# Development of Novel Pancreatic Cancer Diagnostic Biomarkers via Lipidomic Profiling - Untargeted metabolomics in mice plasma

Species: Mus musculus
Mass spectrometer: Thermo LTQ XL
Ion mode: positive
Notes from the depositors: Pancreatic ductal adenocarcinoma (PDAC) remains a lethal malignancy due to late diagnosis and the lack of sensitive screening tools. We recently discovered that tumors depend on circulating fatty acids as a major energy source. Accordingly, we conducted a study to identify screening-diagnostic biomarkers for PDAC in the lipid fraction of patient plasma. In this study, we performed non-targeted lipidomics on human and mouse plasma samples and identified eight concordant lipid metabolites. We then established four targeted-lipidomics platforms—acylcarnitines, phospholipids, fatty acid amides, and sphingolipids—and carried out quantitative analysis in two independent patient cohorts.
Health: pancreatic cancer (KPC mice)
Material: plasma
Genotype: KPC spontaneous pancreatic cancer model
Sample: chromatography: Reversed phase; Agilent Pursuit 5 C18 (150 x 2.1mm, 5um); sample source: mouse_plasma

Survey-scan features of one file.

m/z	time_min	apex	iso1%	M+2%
408.306	4.41	2.5e6	-	-
524.369	4.44	2.1e7	28	-
546.351	4.44	3.4e6	23	-
79.075	4.44	1.3e6	-	-
298.309	4.49	7.7e6	19	-
242.247	4.54	6.5e6	-	-
270.278	4.55	1.7e7	17	-
228.195	4.55	6.0e6	-	-
408.306	4.55	1.6e6	-	-
297.289	4.61	1.3e7	18	-
371.100	4.63	8.2e6	-	-
351.297	4.64	3.9e6	-	-
413.264	4.65	1.8e7	24	-
306.275	4.65	4.1e6	-	-
284.293	4.66	1.5e7	17	-
391.283	4.68	2.4e7	25	-
149.023	4.68	4.0e6	-	-
279.158	4.68	3.8e6	-	-
371.314	4.69	9.2e6	-	-
473.315	4.69	7.5e6	33	-
393.296	4.70	5.0e6	-	-
310.309	4.72	4.4e6	-	-
312.325	4.75	4.5e6	-	-
298.309	4.76	2.8e6	-	-
256.262	4.79	7.9e7	18	-
301.140	4.80	1.4e6	-	-
381.286	4.83	4.5e6	-	-
365.312	4.85	2.0e7	23	-
621.602	4.85	3.7e6	42	-
707.636	4.85	1.5e6	-	-
311.304	4.86	1.1e8	22	2
268.299	4.86	7.7e6	18	-
326.340	4.96	9.4e6	24	-
282.278	4.97	1.4e6	-	-
462.144	4.98	1.9e6	-	-
280.262	4.99	1.2e6	-	-
445.118	5.00	1.7e6	-	-
270.278	5.03	1.1e7	17	-
298.309	5.03	2.4e7	20	-
407.384	5.03	8.6e6	-	-
408.387	5.06	1.9e6	-	-
352.356	5.06	1.3e6	-	-
312.325	5.07	2.7e6	-	-
340.356	5.07	1.1e6	-	-
301.140	5.09	1.5e6	-	-
325.320	5.09	1.1e6	-	-
505.343	5.09	9.6e5	-	-
435.358	5.17	4.3e7	27	3
323.233	5.17	4.1e6	-	-
869.708	5.17	1.5e6	-	-
338.340	5.18	3.3e7	22	-
360.322	5.18	6.8e6	20	-
457.339	5.18	6.3e6	23	-
98.984	5.18	2.4e6	-	-
211.108	5.18	1.8e6	-	-
340.356	5.26	1.1e7	22	-
366.321	5.26	4.1e6	-	-
284.293	5.28	9.3e7	20	-
279.158	5.28	2.2e6	-	-
391.282	5.28	2.1e6	-	-
179.063	5.29	2.9e6	-	-
259.189	5.29	1.6e6	-	-
421.323	5.31	5.5e6	23	-
405.328	5.31	2.0e6	-	-
149.022	5.32	1.6e6	-	-
298.309	5.34	3.3e6	-	-
339.336	5.34	1.9e6	-	-
419.344	5.36	1.2e6	-	-
400.340	5.37	8.8e5	-	-
242.283	5.46	7.0e6	16	-
259.189	5.46	1.2e6	-	-
308.293	5.55	2.1e6	-	-
425.360	5.56	4.5e7	29	4
683.635	5.56	1.0e6	-	-
447.342	5.57	1.5e7	30	-
463.317	5.57	4.3e6	-	-
682.631	5.59	2.3e6	-	-
313.236	5.59	1.3e6	-	-
281.210	5.60	3.3e6	-	-
312.325	5.60	1.2e6	-	-
396.418	5.64	1.0e6	-	-
155.069	5.68	1.1e6	-	-
326.340	5.68	1.0e6	-	-
258.278	5.75	5.0e7	-	-
259.281	5.78	9.0e6	-	-
149.022	5.79	1.2e6	-	-
322.309	5.80	9.4e5	-	-
391.282	5.82	9.9e5	-	-
442.352	5.84	6.2e6	26	-
301.139	5.86	2.3e6	-	-
312.324	5.86	2.1e6	-	-
259.189	5.86	1.4e6	-	-
281.171	5.86	1.2e6	-	-
260.284	5.87	6.2e5	-	-
157.083	5.89	6.7e5	-	-
135.101	5.89	5.7e5	-	-
780.550	5.94	7.6e5	-	-
195.035	5.94	4.9e5	-	-
104.106	5.94	4.7e5	-	-
425.337	6.00	6.7e5	-	-
104.106	6.04	5.6e5	-	-
756.549	6.13	1.4e6	45	-
368.350	6.13	6.8e5	-	-
806.566	6.17	6.3e5	-	-
115.424	6.18	3.9e5	-	-
424.449	6.20	9.3e5	-	-
256.262	6.20	3.6e5	-	-
782.566	6.27	2.6e6	-	-
783.569	6.31	1.2e6	-	-
663.450	6.32	5.9e6	44	10
703.571	6.33	3.6e6	47	-
104.106	6.33	8.6e5	-	-
685.432	6.33	7.8e5	-	-
379.352	6.36	1.0e7	22	-
806.565	6.37	1.9e6	51	-
209.050	6.43	2.6e5	-	-
259.205	6.44	3.2e5	-	-
832.579	6.46	3.0e5	-	-
279.157	6.46	2.5e5	-	-
782.566	6.52	2.1e6	47	12
808.581	6.56	2.9e5	-	-
760.571	6.61	2.5e5	-	-
780.547	6.63	1.5e5	-	-
806.563	6.74	1.7e5	-	-
185.092	6.80	2.6e5	-	-
195.035	6.80	1.8e5	-	-
209.050	6.84	2.8e5	-	-
259.189	6.86	4.2e5	-	-
452.480	6.89	1.3e6	30	-
785.584	6.92	7.1e5	-	-
810.597	6.92	5.3e5	-	-
369.349	6.93	1.1e7	31	5
759.569	6.93	1.1e6	-	-
784.581	6.95	1.4e6	-	-
782.565	6.95	4.5e5	-	-
758.565	6.96	2.6e6	-	-
281.171	6.98	4.3e5	-	-
391.282	6.98	3.7e5	-	-
272.293	7.00	1.2e6	-	-
301.139	7.00	8.1e5	-	-
279.157	7.00	6.0e5	-	-
104.106	7.01	5.0e5	-	-
768.586	7.02	6.0e5	-	-
772.582	7.03	4.0e5	-	-
259.201	7.04	6.5e5	-	-
284.293	7.04	4.7e5	-	-
149.022	7.04	4.4e5	-	-
259.281	7.06	7.4e5	-	-
734.566	7.11	6.9e5	43	-
834.596	7.11	4.8e5	-	-
760.582	7.18	1.8e6	42	12
115.399	7.23	2.3e5	-	-
810.596	7.26	1.1e6	50	-
383.365	7.26	2.4e5	-	-
143.045	7.30	2.5e5	-	-
466.496	7.31	3.1e5	-	-
149.022	7.32	2.2e5	-	-
115.404	7.39	2.3e5	-	-
115.014	7.40	1.3e5	-	-
786.596	7.40	2.0e6	48	-
808.579	7.40	2.6e5	-	-
788.603	7.45	2.5e5	-	-
421.399	7.53	4.8e5	-	-
143.045	7.58	2.9e5	-	-
185.092	7.58	3.6e5	-	-
480.511	7.72	4.8e6	35	-
259.203	7.83	9.3e5	-	-
391.282	7.85	4.5e5	-	-
135.101	7.87	4.8e5	-	-
270.314	7.88	7.3e6	20	-
143.045	7.96	5.0e5	-	-
259.262	8.02	6.1e5	-	-
104.106	8.05	8.3e5	-	-
259.202	8.06	8.4e5	-	-
259.281	8.07	6.1e5	-	-
79.075	8.14	4.8e5	-	-
788.614	8.15	5.2e5	-	-
104.106	8.15	6.2e5	-	-
494.527	8.20	8.8e5	-	-
287.312	8.29	7.7e6	-	-
259.281	8.29	9.4e5	-	-
104.106	8.29	6.6e5	-	-
79.075	8.29	4.3e5	-	-
288.315	8.39	6.8e5	-	-
286.309	8.40	4.0e7	-	-
259.189	8.45	1.2e6	-	-
259.268	8.45	9.5e5	-	-
647.456	8.64	2.0e6	44	-
104.106	8.67	9.3e5	-	-
259.281	8.71	1.1e6	-	-
508.543	8.72	7.1e6	38	-
259.204	8.76	1.4e6	-	-
115.383	8.84	5.9e5	-	-
272.293	8.94	7.2e5	-	-
463.446	9.04	2.3e7	27	3
369.350	9.04	5.8e5	-	-
259.281	9.06	1.1e6	-	-
522.559	9.08	6.6e5	-	-
104.106	9.20	7.6e5	-	-
259.203	9.25	1.1e6	-	-
